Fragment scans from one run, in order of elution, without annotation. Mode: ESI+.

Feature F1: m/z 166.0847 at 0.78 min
78.8786	52
107.0452	224
120.0812	818
131.9619	103
137.0358	362
148.9423	112
149.0734	233
151.0202	233
152.9523	198
166.0841	999

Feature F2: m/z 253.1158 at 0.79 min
85.0581	73
95.0513	92
115.0732	86
116.0711	52
121.0385	92
129.1019	98
136.0607	86
139.0503	134
140.0548	67
142.1602	92
143.0616	79
145.9991	86
151.1107	110
173.0151	49
177.0673	40
179.0630	58
189.0533	104
191.1097	46
192.0911	92
194.0669	95
195.1559	43
212.0977	40
218.7855	61
222.0377	70
225.1227	95
230.1010	58
234.9520	95
235.0331	86
235.1186	76
251.1046	46
251.1488	82
253.1163	999

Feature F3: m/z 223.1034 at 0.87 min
81.9934	74
103.0551	158
120.0089	99
120.0797	999
121.0847	79
122.0992	109
122.1146	79
141.9634	114
156.1139	99
160.0171	59
165.0567	153
166.0381	168
167.1087	109
169.0126	119
177.9829	119
178.1158	148
181.0728	134
205.0756	119
205.2201	188
206.0569	134
207.1369	158
215.9290	119
219.0539	129
223.1066	460

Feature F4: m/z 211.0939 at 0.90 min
84.0802	230
95.0515	292
99.0476	195
105.0346	336
111.0798	256
121.0343	336
123.0871	248
147.0987	292
148.0301	265
149.0558	265
150.0626	265
151.0302	195
152.0648	221
153.0930	248
157.0135	230
166.0818	203
175.0224	203
178.0574	221
192.1300	283
195.1259	999
196.1283	336
211.0931	195

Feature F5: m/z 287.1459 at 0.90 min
113.0459	212
113.0612	999
114.0637	413
115.0779	218
119.0857	117
122.1014	162
123.0451	156
143.1023	50
151.0522	234
157.0836	173
158.9358	145
171.0876	201
181.0541	145
181.0782	128
183.1142	151
185.0856	201
189.1193	156
211.1060	128
212.1155	112
219.0481	100
224.0576	128
227.1024	140
230.0797	84
245.0171	112
250.0804	123
251.2060	134
255.1320	195
267.1283	128
268.1382	128
271.2682	134
272.1632	206
285.1916	145

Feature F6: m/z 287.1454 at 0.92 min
113.0599	999
114.0640	144
115.0887	116
126.0924	130
129.1023	144
130.0862	135
142.9429	163
157.0835	242
183.1101	130
185.0609	130
185.0798	130
195.1147	60
197.0863	167
197.1423	98
204.0780	158
205.9800	84
211.1018	74
212.1070	98
213.1553	121
230.0624	65
230.0835	242
235.0917	167
241.0435	116
241.1301	112
244.1391	102
245.0111	88
250.0618	139
255.1291	116
271.0193	102
271.1225	112
272.1751	102
283.1078	167

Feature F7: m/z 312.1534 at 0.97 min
121.0253	453
138.0984	234
149.0589	453
153.0878	375
157.0805	203
160.9933	375
163.0745	359
172.0628	250
175.1196	359
180.0930	359
182.1299	406
183.0960	390
185.0793	531
191.1207	484
195.0140	312
205.0116	468
209.1094	328
223.0358	312
238.1267	203
248.1343	297
257.1937	406
266.1536	843
275.0792	390
279.1568	406
293.2179	297
294.1441	515
295.1169	312
296.1956	343
302.9444	234
310.1327	780
312.1574	999

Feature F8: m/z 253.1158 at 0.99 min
115.0839	237
120.0871	311
121.0361	139
130.0470	205
132.0829	188
163.0717	262
166.0867	442
174.1089	311
175.1115	123
177.1253	197
182.9934	295
187.1520	147
195.0888	164
207.0666	385
207.1115	164
217.0888	262
218.0888	262
219.1211	139
235.1070	352
236.0842	172
236.1056	139
247.0091	197
253.1147	999

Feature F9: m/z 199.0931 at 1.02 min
79.0555	275
86.0712	250
93.0678	225
112.0788	200
135.0682	233
163.0846	92
180.0690	191
181.0484	200
181.0832	208
181.1288	142
181.1582	125
199.0914	999

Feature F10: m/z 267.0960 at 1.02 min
99.0652	248
123.1045	78
133.9711	142
135.0821	184
139.0502	198
142.9234	85
147.0621	64
147.1153	156
159.0760	191
165.0922	213
167.1070	177
181.0645	156
197.0773	163
203.0204	191
203.0488	184
203.1424	156
205.1085	262
207.0353	220
209.1180	198
221.0920	135
222.0881	156
233.0861	220
244.0231	163
245.2784	163
249.0951	198
250.0749	234
251.1013	205
251.1613	156
258.1526	177
267.0970	999

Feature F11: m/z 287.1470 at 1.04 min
113.0595	999
113.1036	137
114.0644	337
115.0605	147
115.0755	131
116.0710	152
143.1139	174
152.0693	110
156.0737	126
161.0943	163
175.1142	116
183.1177	147
186.1645	95
189.0887	163
189.1216	131
201.0446	84
211.1080	168
212.1063	163
213.1623	174
213.9986	58
215.1188	163
225.0060	100
227.1469	121
253.1028	142
269.1528	174
270.0455	105
276.2760	105

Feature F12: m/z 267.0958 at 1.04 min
109.0697	190
115.0819	248
127.1160	248
134.0448	149
136.0768	289
149.0977	198
155.0430	215
159.1288	215
165.0896	206
181.0537	182
183.0609	239
200.0293	190
209.0776	231
209.1151	173
225.1076	149
231.0746	223
231.1230	132
241.1138	305
247.0437	116
249.0888	206
250.0969	256
250.1239	206
267.0970	999

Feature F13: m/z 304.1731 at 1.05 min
109.0654	113
112.9342	58
113.0592	999
114.0617	171
115.0754	87
125.0565	81
129.1063	71
130.9000	65
132.0967	65
144.0970	107
147.1152	52
151.0322	45
159.0860	181
163.0336	103
172.0705	87
182.1808	110
205.0598	91
207.0552	103
209.0775	74
222.0790	71
227.1378	81
227.1888	61
248.0211	91
249.1201	71
256.0959	107
258.9658	61
260.1047	45
276.0210	87
285.1408	84
285.1745	45
286.1405	58
287.0575	61
287.1410	52
287.1790	78
289.1262	58
302.1855	178

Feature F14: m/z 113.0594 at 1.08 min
95.0474	261
113.0602	999

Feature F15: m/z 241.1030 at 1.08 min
84.0837	160
113.0634	206
139.0361	180
147.1129	166
155.0480	173
163.1075	180
165.1358	53
170.9726	160
175.0010	200
176.9798	166
179.0842	100
181.0913	206
194.0945	213
197.0130	73
197.0941	186
205.0800	260
207.0926	173
207.1356	140
208.1027	200
223.0715	153
241.1033	999

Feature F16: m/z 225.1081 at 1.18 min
86.0970	312
96.0070	213
114.0545	213
120.0829	177
121.0822	170
122.0901	205
126.0920	198
127.1115	198
130.0539	184
155.0355	220
159.9664	156
160.0647	298
163.0846	241
166.0865	191
178.1154	205
181.0403	227
190.1363	135
208.1399	276
209.1496	248
209.1899	241
222.9911	120
225.1097	999

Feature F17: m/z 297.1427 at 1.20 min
97.0675	179
103.0388	185
116.0655	142
127.0869	111
137.1173	185
139.0501	179
155.0827	136
163.0847	80
191.0684	166
192.0634	80
192.0966	117
198.0795	173
202.0965	123
212.1064	154
243.0350	130
276.1670	166
277.0977	80
281.1501	142
295.1273	148
297.1460	999

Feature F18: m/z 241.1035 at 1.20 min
97.1028	116
106.0502	238
107.0799	145
113.0635	145
157.0880	168
162.0893	168
164.0780	168
165.1051	116
179.0683	122
187.0133	157
189.0916	93
195.1058	168
207.1373	180
213.1082	110
222.1208	134
223.1995	99
225.0957	163
241.1036	999

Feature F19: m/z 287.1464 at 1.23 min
93.0697	109
112.1251	109
113.0601	999
113.1015	91
114.0582	232
153.0877	91
157.0779	118
163.0311	86
184.9735	123
206.0678	141
206.1021	91
213.1109	114
222.9494	27
234.0904	50
243.0410	104
251.1611	100
263.0164	145
264.0283	64
266.1228	145
269.0220	154
278.1626	141

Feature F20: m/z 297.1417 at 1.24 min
101.0592	90
116.0679	179
136.0862	166
139.0479	205
153.0385	211
157.0830	166
173.0648	45
191.0794	173
191.1069	199
199.0898	173
236.1242	160
239.2035	109
250.1492	154
259.0365	173
263.1393	122
271.2840	166
275.0494	166
278.1927	147
279.0935	237
279.1301	160
295.1374	154
297.1438	999

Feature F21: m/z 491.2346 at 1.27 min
100.8573	159
112.0348	199
115.0543	131
144.0663	170
146.0691	125
157.1057	153
159.0990	176
170.0602	142
177.0569	142
188.0417	125
188.0710	772
189.0700	318
205.0954	999
205.1773	114
206.1010	267
216.7639	119
233.0683	114
234.8930	153
251.1019	142
255.1541	170
267.0924	136
268.1610	165
285.1685	153
286.1109	204
287.1224	193
298.1288	193
307.1920	170
321.0446	136
354.1682	182
363.2846	238
393.0366	142
405.0544	108
439.3379	136
447.9620	170
460.1321	170
472.1926	142

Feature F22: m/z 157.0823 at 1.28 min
93.0756	90
97.1167	144
102.9702	126
132.0787	193
134.0128	247
139.0763	180
157.0834	999

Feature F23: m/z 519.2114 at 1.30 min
129.0886	185
149.0592	261
159.0840	134
188.0680	999
205.0979	744
206.0935	172
208.0830	108
208.1290	127
231.1721	216
238.1150	216
245.1106	165
261.1054	108
277.0088	178
281.1106	127
297.1121	140
299.0995	108
312.1544	127
313.9973	127
327.0783	210
328.1200	89
337.1032	178
365.0729	197
366.1220	121
373.1862	165
401.9543	70
406.1495	121
438.6831	153
447.7895	95
452.9963	95
475.0403	127
501.1995	115
516.2645	76

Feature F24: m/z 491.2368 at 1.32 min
97.0677	84
105.0337	114
110.0705	68
113.0574	71
118.0644	117
144.1094	75
156.8863	58
159.1016	97
183.1234	68
186.9048	140
188.0711	999
189.0712	162
189.0920	71
190.0791	101
196.0531	75
205.0573	94
205.0966	606
206.1019	94
225.0215	101
228.0338	78
228.0639	81
230.1347	58
233.1080	71
251.1019	62
261.1440	68
262.1523	71
307.1433	78
331.1753	110
337.0395	65
349.1493	88
391.0889	104
394.1906	81
404.1613	75
408.9920	58
485.3611	75
485.6814	78

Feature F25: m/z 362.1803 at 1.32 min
113.0658	140
153.0709	78
159.0914	228
163.0788	383
167.0662	191
169.0774	78
170.0471	197
173.1569	72
176.0991	280
177.1047	109
181.8670	104
187.9490	98
188.0706	833
202.8337	135
204.0408	98
205.0982	999
206.0741	104
225.1201	135
227.1175	145
229.1177	145
229.1509	109
232.0844	160
249.8916	114
250.0459	145
250.0868	78
251.1082	160
251.1303	140
253.8898	145
258.1245	104
267.0764	93
276.8994	223
288.0040	145
299.1098	109
341.1836	114
343.1986	88
345.1622	114

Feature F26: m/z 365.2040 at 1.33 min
102.0428	70
111.0820	54
113.0616	75
133.0878	80
137.0756	67
139.0506	80
144.0784	49
146.0588	72
157.1208	136
159.0972	59
165.0927	80
166.0536	57
166.0921	64
168.0716	59
170.0577	62
183.0991	51
188.0691	999
189.0760	93
195.1201	62
205.0551	54
205.0970	759
206.1004	129
207.0637	85
207.1017	108
223.0482	54
233.0775	51
251.0963	77
254.3215	57
255.1130	62
270.1149	62
274.1162	54
278.0140	95
317.1211	54
331.1028	93
349.1456	77
357.8697	126

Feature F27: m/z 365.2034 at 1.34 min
117.0516	89
117.0883	96
136.0423	86
137.0779	100
140.0668	62
146.0604	244
147.0286	62
152.1581	62
159.0889	144
167.0738	124
177.8289	62
183.0844	76
184.1136	100
186.1295	93
188.0697	961
189.0755	247
193.0503	93
205.0972	999
206.0984	347
207.0959	69
223.1998	69
231.1023	93
231.1659	82
251.0886	79
251.1302	65
263.0655	96
276.1210	82
295.1243	62
297.0295	65
309.1917	86
317.1067	72
319.0495	96
327.1357	106
330.2009	65
335.1299	58
349.1342	117

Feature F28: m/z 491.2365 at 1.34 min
146.0547	175
159.0939	161
166.0817	168
170.0576	168
183.1017	168
188.0715	713
189.0696	161
192.1162	203
201.0252	175
205.0968	999
205.1288	133
206.0985	175
206.2456	210
217.0748	133
219.1600	182
224.1052	224
227.0544	91
249.0704	175
253.0875	154
261.1331	147
262.1457	112
265.1108	133
290.1708	210
295.2509	133
303.1078	140
322.1017	133
333.1605	161
335.6624	77
377.1281	126
389.1259	189
411.1776	161
417.2206	98
444.8357	147
451.1246	161
458.0583	161
482.7407	91

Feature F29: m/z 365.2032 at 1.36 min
115.1142	78
146.0608	148
151.1012	70
157.1162	81
157.1432	84
164.9825	90
167.0455	98
167.0781	93
170.0654	101
183.1003	78
188.0686	999
188.1401	67
189.0508	156
189.0723	223
189.1001	64
190.0732	90
197.1280	64
199.1238	61
205.0983	588
205.1431	67
206.0712	90
206.0977	185
215.1630	84
218.0735	96
223.0332	93
224.0993	67
251.1001	145
258.1115	72
265.1043	72
294.9840	81
303.0865	81
317.0500	70
322.0088	70
346.1562	81
349.2584	119
363.1974	64

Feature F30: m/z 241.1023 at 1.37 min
101.0614	166
111.0483	220
113.0594	129
119.0922	182
145.0120	182
165.0951	151
183.1016	265
196.0948	151
223.1374	144
225.0453	220
230.1195	106
241.1036	999

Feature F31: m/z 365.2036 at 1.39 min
99.0793	143
115.0747	217
117.0711	163
136.0772	217
146.0572	177
157.1009	156
159.0815	150
159.1141	190
167.0726	224
170.0595	177
176.1361	177
180.0801	163
183.0973	306
184.1002	190
188.0703	503
189.0728	163
193.1279	143
205.0683	320
205.0959	999
206.1013	177
206.1256	197
207.0444	163
207.1017	190
230.1196	204
233.1722	170
242.0616	238
251.0756	143
251.1335	136
284.8997	190
297.0984	156
307.1119	251
341.9565	299
347.1538	177
349.2537	190
357.8621	217
363.1938	170

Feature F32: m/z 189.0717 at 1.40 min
117.0760	397
118.0601	204
137.0616	500
143.0332	307
144.0807	227
146.0602	999
170.1823	261
171.0616	443
171.1024	363

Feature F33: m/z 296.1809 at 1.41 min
101.0574	77
105.0703	89
120.0809	72
121.0430	83
136.0725	72
139.0512	149
139.1045	86
154.0851	97
165.0882	83
174.0752	77
179.1405	83
180.0773	66
183.0074	72
183.0991	999
183.1243	83
184.1023	132
185.1013	60
200.0635	40
245.0513	89
277.1114	74
283.0772	80

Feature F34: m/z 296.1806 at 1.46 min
86.0992	63
125.0969	38
139.0506	28
145.1368	42
163.0316	34
165.0875	50
181.0488	28
183.0983	999
183.1476	42
183.1719	42
184.0999	170
191.0908	61
209.0926	63
211.0929	40
235.1037	32
267.0633	36
277.1177	115
278.1036	38
279.1341	75

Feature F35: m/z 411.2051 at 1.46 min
109.0991	161
145.1104	245
181.0756	296
183.0995	999
183.1584	305
184.1027	356
194.1283	288
196.0977	195
203.1145	322
213.1145	152
223.1032	245
229.1087	245
239.1270	220
244.1202	161
249.0706	220
249.1146	254
249.1429	245
251.1105	322
252.1317	161
253.0084	144
254.1437	161
259.0596	186
264.1326	127
269.1273	296
284.1405	212
286.0875	195
297.1052	178
297.1395	195
299.1064	144
299.1374	178
300.2647	254
301.1591	254
303.2433	347
333.7971	135
363.0799	186
368.2399	279

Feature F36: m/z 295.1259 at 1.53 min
95.0845	248
114.0909	132
125.0924	264
131.0600	281
136.0725	314
139.0481	264
157.0284	198
173.1568	231
181.0809	190
183.0969	999
183.1314	206
184.1055	297
201.1128	107
203.0747	132
205.0946	215
209.1011	182
212.0864	198
225.1140	305
231.1175	206
245.1885	239
252.1126	124
259.1011	198
260.2628	91
267.1120	132
277.0815	239
277.1221	182
279.0841	190
286.1783	182
293.1058	173
293.1646	149
295.1243	107

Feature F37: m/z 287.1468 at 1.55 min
97.0557	138
106.0502	190
113.0609	999
113.0867	201
113.1418	149
114.0586	138
118.0901	178
119.0746	161
128.0676	258
128.9525	126
140.0430	144
143.1187	144
144.0971	80
147.1153	201
160.1227	34
171.1133	109
173.0412	80
213.0732	103
227.0569	144
251.1234	126
253.0648	115
253.1155	126
253.1599	144
259.0365	172
267.0529	172
269.1496	98
269.2476	138
270.1699	184
285.1243	138
285.2857	75

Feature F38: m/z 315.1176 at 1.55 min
105.0325	448
120.0872	181
149.0586	999
150.0696	233
153.1568	155
156.0986	327
159.0509	233
183.0798	258
201.1096	388
204.0688	172
205.0771	241
207.0955	267
211.9555	172
212.0686	233
212.1034	155
217.1154	233
223.1369	344
225.0299	224
228.1445	267
237.0554	181
251.1960	224
257.1106	198
281.0966	233
313.2036	388

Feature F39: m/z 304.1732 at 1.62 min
93.0123	115
101.0735	65
110.1060	123
113.0598	999
114.0626	147
116.0670	111
123.0451	45
128.0814	127
137.0640	119
155.0706	90
157.0584	49
166.1049	86
186.1677	106
187.0573	127
190.0983	115
194.0506	94
200.1143	94
206.1513	86
221.1488	127
242.1793	98
246.9505	111
255.1543	61
258.0253	74
258.9891	65
261.0732	82
268.1677	78
269.1176	106
275.0831	90
286.0841	70
287.1482	119
294.0682	82

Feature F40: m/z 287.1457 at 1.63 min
113.0613	999
113.1124	49
115.0651	97
131.8706	68
164.9826	156
175.1252	97
189.1221	117
212.9807	166
227.0769	136
247.0193	102
253.1636	107
285.1317	161

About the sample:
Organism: Homo sapiens
Acquired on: maXis
Preparation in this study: Swabs extracted in 50:50 ethanol-water, dried and resuspended with internal standards; UPLC C18 reverse phase, Maxis Impact II QTOF, positive ESI, data-dependent MS/MS.
Clinical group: healthy
Time: Week 3
Method: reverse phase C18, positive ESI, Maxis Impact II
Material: skin swab, upper back
Title: Lululemon clothes study
